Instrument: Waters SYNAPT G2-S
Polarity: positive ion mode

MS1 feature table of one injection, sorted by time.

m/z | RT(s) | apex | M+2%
307.190 | 279 | 4.1e2 | -
387.160 | 282 | 3.9e3 | -
354.226 | 282 | 3.4e3 | -
285.184 | 282 | 3.4e3 | -
475.212 | 282 | 2.7e3 | -
370.221 | 282 | 1.7e3 | -
125.986 | 282 | 1.1e3 | -
391.132 | 287 | 4.0e3 | -
161.059 | 287 | 1.6e3 | -
136.931 | 287 | 8.4e2 | -
545.282 | 287 | 8.2e2 | -
199.111 | 287 | 6.2e2 | -
355.106 | 287 | 4.4e2 | -
358.221 | 290 | 3.7e3 | -
281.172 | 290 | 2.7e3 | -
191.142 | 290 | 1.8e3 | -
311.116 | 290 | 1.1e3 | -
417.206 | 290 | 8.2e2 | -
194.118 | 290 | 6.5e2 | -
130.966 | 290 | 6.4e2 | -
586.321 | 290 | 6.4e2 | -
120.081 | 290 | 5.3e2 | -
299.091 | 290 | 5.2e2 | -
381.151 | 290 | 4.0e2 | -
195.912 | 294 | 2.4e3 | -
113.964 | 294 | 2.3e3 | -
229.086 | 294 | 1.9e3 | -
315.120 | 294 | 1.4e3 | -
355.172 | 294 | 1.3e3 | -
356.241 | 294 | 1.2e3 | -
423.123 | 294 | 6.8e2 | -
250.900 | 294 | 4.3e2 | -
313.161 | 299 | 3.1e3 | -
374.252 | 299 | 2.9e3 | -
121.065 | 299 | 2.6e3 | -
167.070 | 299 | 2.5e3 | -
181.085 | 299 | 2.0e3 | -
197.116 | 299 | 1.9e3 | -
247.094 | 299 | 5.1e2 | -
407.203 | 299 | 4.2e2 | -
